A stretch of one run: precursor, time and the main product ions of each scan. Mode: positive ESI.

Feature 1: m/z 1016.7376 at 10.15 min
(81.031;38)
(87.045;100)
(117.092;82)
(157.123;47)
(204.152;44)
(260.215;34)
(313.201;42)
(447.291;62)
(448.297;38)
(505.329;41)
(563.380;96)
(679.464;32)
(719.492;32)
(795.549;46)
(796.555;34)
(816.420;32)
(853.589;53)
(911.630;53)
(995.687;70)
(1012.705;32)
(1014.671;34)
(1015.210;58)

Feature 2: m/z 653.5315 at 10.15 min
(87.044;2)
(233.173;2)
(262.202;2)
(302.219;2)
(315.124;2)
(315.161;2)
(318.223;2)
(337.104;100)
(338.105;27)
(339.113;6)
(341.208;2)
(345.201;2)
(357.210;2)
(371.280;2)
(374.818;2)
(447.288;3)
(582.375;3)
(649.673;2)
(651.351;2)
(651.476;2)
(651.518;3)
(653.531;67)

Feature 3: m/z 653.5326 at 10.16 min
(223.006;2)
(233.181;2)
(257.118;2)
(272.252;2)
(287.112;2)
(295.187;3)
(313.224;3)
(313.278;3)
(317.181;2)
(333.231;2)
(337.105;100)
(338.108;15)
(367.236;3)
(389.250;3)
(586.517;3)
(587.520;3)
(634.371;2)
(650.458;2)
(651.090;2)
(651.462;5)
(651.499;6)
(653.532;92)

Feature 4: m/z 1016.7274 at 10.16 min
(87.043;59)
(99.078;20)
(115.075;29)
(447.294;20)
(505.329;37)
(677.435;14)
(679.457;24)
(680.456;23)
(737.478;14)
(737.503;17)
(738.527;15)
(795.540;50)
(796.544;21)
(853.588;26)
(854.596;23)
(994.676;16)
(995.170;20)
(1013.733;18)
(1014.249;27)
(1014.760;32)
(1015.213;52)
(1016.739;100)

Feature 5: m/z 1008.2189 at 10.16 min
(81.035;14)
(87.045;42)
(115.074;16)
(117.093;34)
(157.122;15)
(175.130;14)
(176.133;15)
(229.159;14)
(233.171;19)
(360.250;13)
(389.269;17)
(447.307;18)
(621.415;23)
(793.555;14)
(794.528;13)
(795.545;23)
(911.622;14)
(1003.688;63)
(1004.186;100)
(1004.702;70)
(1005.193;30)
(1005.620;15)

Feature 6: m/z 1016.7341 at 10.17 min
(81.029;13)
(81.070;10)
(87.045;13)
(117.093;11)
(175.133;13)
(186.127;17)
(203.126;10)
(389.247;10)
(475.280;11)
(505.328;15)
(563.373;17)
(621.427;28)
(679.467;17)
(795.550;24)
(853.586;26)
(854.566;13)
(912.629;13)
(969.663;12)
(1013.216;11)
(1013.729;24)
(1015.213;45)
(1016.728;100)

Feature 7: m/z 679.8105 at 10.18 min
(81.030;5)
(87.044;6)
(99.082;8)
(117.090;8)
(186.123;6)
(215.148;6)
(233.173;7)
(273.187;6)
(337.106;44)
(338.108;7)
(365.136;100)
(366.141;33)
(371.249;6)
(389.251;6)
(397.276;8)
(447.293;7)
(505.340;7)
(554.362;6)
(583.393;6)
(676.790;14)
(677.132;22)
(677.413;28)

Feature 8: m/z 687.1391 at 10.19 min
(81.032;3)
(99.080;2)
(115.075;2)
(117.092;3)
(175.134;3)
(186.125;3)
(215.149;3)
(267.179;3)
(305.870;2)
(363.917;3)
(438.290;3)
(467.309;2)
(496.330;2)
(505.332;2)
(621.417;2)
(679.457;4)
(679.810;3)
(684.470;3)
(685.149;7)
(685.435;4)
(685.486;7)
(687.140;100)

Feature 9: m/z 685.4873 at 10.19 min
(87.044;38)
(99.081;71)
(117.091;64)
(175.135;65)
(186.124;38)
(233.176;44)
(267.179;59)
(302.212;36)
(305.873;40)
(306.203;36)
(325.219;58)
(389.250;83)
(403.256;36)
(438.291;36)
(438.790;52)
(447.303;41)
(505.333;56)
(554.389;38)
(563.382;42)
(621.425;45)
(679.464;100)
(683.527;63)

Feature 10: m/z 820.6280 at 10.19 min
(101.069;5)
(151.117;4)
(284.884;3)
(441.321;3)
(533.347;4)
(535.351;4)
(545.501;4)
(623.428;4)
(687.134;5)
(719.496;4)
(723.569;4)
(750.625;3)
(784.748;3)
(815.243;3)
(816.586;6)
(816.749;4)
(817.528;5)
(817.586;8)
(817.674;9)
(818.604;5)
(818.697;4)
(820.634;100)

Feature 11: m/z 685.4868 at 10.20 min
(81.032;100)
(99.081;53)
(101.098;48)
(117.091;92)
(175.134;70)
(233.176;58)
(244.171;49)
(247.832;76)
(267.181;58)
(286.863;47)
(325.220;39)
(363.917;39)
(409.269;50)
(447.291;61)
(467.314;59)
(496.335;43)
(505.337;65)
(525.352;47)
(563.370;47)
(621.424;54)
(679.459;78)
(685.482;84)

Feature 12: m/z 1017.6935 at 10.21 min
(87.043;16)
(175.133;7)
(389.263;6)
(447.297;7)
(563.373;7)
(621.421;6)
(622.425;5)
(679.453;9)
(680.470;6)
(737.504;10)
(795.547;9)
(853.585;6)
(911.639;5)
(912.631;5)
(994.684;7)
(995.183;5)
(995.680;6)
(1013.754;6)
(1015.212;15)
(1015.716;22)
(1015.776;8)
(1017.688;100)

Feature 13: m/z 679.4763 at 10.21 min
(81.032;13)
(99.079;10)
(115.074;8)
(117.091;16)
(186.125;16)
(215.142;9)
(233.176;8)
(244.168;10)
(267.176;22)
(305.873;10)
(337.105;45)
(365.137;100)
(366.142;16)
(389.257;9)
(409.267;17)
(438.290;14)
(467.305;9)
(505.334;8)
(621.417;12)
(676.791;22)
(677.118;8)
(677.408;32)

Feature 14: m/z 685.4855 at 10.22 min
(87.045;36)
(99.083;39)
(117.091;82)
(215.149;36)
(233.177;41)
(267.176;56)
(325.222;41)
(331.210;44)
(380.249;41)
(389.254;100)
(409.267;37)
(438.287;44)
(447.296;69)
(467.314;40)
(496.333;41)
(503.319;47)
(505.336;60)
(563.377;49)
(621.422;72)
(679.464;74)
(679.822;45)
(680.466;37)

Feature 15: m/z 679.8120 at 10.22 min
(99.080;25)
(117.091;19)
(175.132;13)
(233.173;14)
(244.167;17)
(247.831;28)
(267.179;25)
(337.105;51)
(365.137;100)
(383.141;15)
(389.260;18)
(438.292;16)
(447.294;19)
(467.310;19)
(495.270;28)
(505.337;13)
(551.327;22)
(607.387;12)
(663.459;57)
(664.460;31)
(676.789;15)
(677.411;40)

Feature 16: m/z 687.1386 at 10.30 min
(99.080;2)
(117.091;3)
(175.135;2)
(215.148;2)
(247.830;3)
(267.179;2)
(305.873;2)
(306.212;2)
(325.221;2)
(380.248;2)
(389.254;2)
(409.269;2)
(438.289;2)
(447.292;2)
(467.312;2)
(505.340;2)
(563.377;2)
(621.421;4)
(679.464;5)
(685.153;4)
(685.438;86)
(687.140;100)

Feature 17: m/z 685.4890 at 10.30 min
(99.081;31)
(117.092;86)
(175.133;43)
(186.124;43)
(215.148;30)
(233.175;43)
(247.832;39)
(267.177;71)
(325.222;52)
(389.254;48)
(409.269;46)
(438.286;30)
(438.790;34)
(447.297;67)
(467.308;53)
(496.331;39)
(505.335;65)
(563.374;50)
(621.416;79)
(679.465;100)
(680.142;31)
(680.466;36)

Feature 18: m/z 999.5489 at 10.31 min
(117.087;2)
(158.127;1)
(175.130;1)
(277.102;1)
(335.187;1)
(337.105;100)
(338.054;1)
(338.109;15)
(339.114;2)
(685.364;1)
(685.433;20)
(686.435;8)
(686.800;1)
(687.441;2)
(938.097;1)
(995.715;1)
(996.015;1)
(996.676;1)
(997.675;1)
(997.727;1)
(999.544;2)

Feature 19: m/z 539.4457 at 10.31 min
(111.081;11)
(117.094;8)
(142.942;20)
(226.920;9)
(226.952;11)
(266.287;8)
(281.284;8)
(282.279;27)
(284.303;8)
(284.332;8)
(299.305;17)
(337.110;14)
(436.314;9)
(475.264;10)
(536.390;8)
(536.604;26)
(537.253;16)
(537.493;14)
(537.529;16)
(537.573;14)
(537.631;18)
(539.444;100)

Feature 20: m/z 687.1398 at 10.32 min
(99.081;3)
(117.091;3)
(186.125;2)
(215.147;2)
(247.829;2)
(267.177;3)
(305.872;2)
(325.216;2)
(331.216;2)
(380.246;2)
(389.252;2)
(409.267;2)
(447.293;2)
(467.313;2)
(496.330;2)
(563.378;2)
(621.416;2)
(679.466;4)
(680.465;2)
(685.152;6)
(685.437;52)
(687.139;100)

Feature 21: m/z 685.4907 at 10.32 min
(99.079;50)
(117.091;84)
(157.122;53)
(186.127;40)
(247.835;39)
(267.180;56)
(273.189;46)
(305.875;40)
(325.220;56)
(380.247;41)
(389.251;47)
(403.245;41)
(409.270;55)
(438.290;48)
(447.292;70)
(467.311;60)
(496.331;55)
(505.335;89)
(525.352;39)
(563.379;67)
(621.418;62)
(679.461;100)

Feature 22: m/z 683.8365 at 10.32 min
(81.031;66)
(117.091;56)
(175.132;52)
(186.125;61)
(247.831;70)
(267.177;52)
(305.872;60)
(325.220;50)
(331.213;49)
(389.250;87)
(409.271;46)
(438.290;61)
(447.295;68)
(467.307;65)
(496.332;66)
(505.334;92)
(563.376;72)
(621.419;66)
(663.451;72)
(664.467;46)
(679.457;100)
(680.469;63)

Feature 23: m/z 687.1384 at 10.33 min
(99.080;2)
(117.091;3)
(186.125;2)
(215.145;2)
(233.176;2)
(244.167;2)
(247.832;2)
(267.179;2)
(305.874;3)
(325.221;4)
(409.267;2)
(438.289;2)
(447.294;3)
(467.308;2)
(496.332;2)
(505.336;3)
(563.377;2)
(621.419;2)
(679.464;4)
(685.150;4)
(685.437;41)
(687.138;100)

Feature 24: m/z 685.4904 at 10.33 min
(99.080;83)
(117.090;69)
(157.120;47)
(175.133;54)
(233.176;49)
(267.177;61)
(273.182;46)
(286.862;50)
(305.869;63)
(325.218;48)
(351.225;41)
(389.252;65)
(409.269;44)
(438.291;62)
(447.293;93)
(467.308;70)
(496.331;84)
(505.338;100)
(563.374;73)
(621.421;76)
(679.461;66)
(683.506;45)

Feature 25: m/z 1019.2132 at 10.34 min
(87.044;1)
(117.089;1)
(389.255;2)
(447.292;1)
(505.337;2)
(563.375;2)
(621.417;2)
(679.456;2)
(737.504;2)
(738.504;1)
(795.542;1)
(853.589;3)
(911.623;2)
(969.668;1)
(1015.215;1)
(1015.701;3)
(1015.752;2)
(1016.231;9)
(1016.729;11)
(1017.229;8)
(1017.680;7)
(1019.211;100)

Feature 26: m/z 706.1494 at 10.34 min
(87.043;6)
(117.091;4)
(177.122;5)
(337.106;7)
(365.137;57)
(366.145;10)
(380.748;5)
(389.264;8)
(505.331;5)
(561.375;7)
(619.407;5)
(679.468;6)
(686.797;24)
(687.138;28)
(687.469;8)
(687.809;6)
(703.510;8)
(703.827;5)
(704.154;4)
(704.493;7)
(704.578;6)
(706.147;100)

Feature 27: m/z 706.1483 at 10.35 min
(87.042;6)
(99.080;9)
(117.091;7)
(313.190;6)
(337.106;7)
(365.134;77)
(366.137;21)
(439.201;5)
(525.352;7)
(686.804;29)
(687.139;46)
(687.477;12)
(687.803;11)
(702.511;10)
(703.495;6)
(703.579;7)
(703.826;9)
(704.158;7)
(704.484;14)
(704.565;6)
(706.144;100)

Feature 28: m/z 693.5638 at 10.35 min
(101.095;6)
(117.093;7)
(181.123;3)
(243.175;4)
(385.237;11)
(389.249;5)
(411.263;5)
(413.264;4)
(473.297;3)
(563.377;6)
(563.403;5)
(611.913;4)
(621.405;3)
(679.458;11)
(690.457;14)
(690.539;9)
(690.682;4)
(690.789;6)
(691.312;3)
(691.464;27)
(693.565;100)

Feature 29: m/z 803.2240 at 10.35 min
(101.095;4)
(117.091;9)
(233.175;6)
(273.186;5)
(466.812;5)
(496.328;6)
(563.380;4)
(612.408;9)
(686.799;5)
(687.465;5)
(699.477;4)
(737.498;8)
(795.541;4)
(796.558;4)
(799.568;5)
(799.626;8)
(799.920;5)
(800.559;4)
(800.608;6)
(801.232;22)
(801.570;30)
(803.220;100)

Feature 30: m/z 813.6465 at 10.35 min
(87.048;5)
(153.141;6)
(283.263;5)
(535.288;6)
(536.261;5)
(590.524;5)
(625.143;5)
(656.606;5)
(686.809;5)
(768.803;5)
(794.913;6)
(809.517;6)
(809.608;23)
(810.104;5)
(810.571;18)
(810.814;5)
(811.130;5)
(811.553;12)
(811.606;26)
(811.869;5)
(812.061;13)
(813.639;100)

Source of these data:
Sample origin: Homo sapiens
MS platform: maXis
Preparation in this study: Fecal extraction by standard SOP; Dionex UHPLC with Kinetex C18 column (50x2.1 mm), water/acetonitrile with 0.1% formic acid gradient, 13 min; Bruker maXis Impact HD qTOF, m/z 80-2000, data-dependent MS/MS.
Run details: material: feces
Title: Danone fermentation study
Tags: fecal, fermentation, fermented foods
Accession: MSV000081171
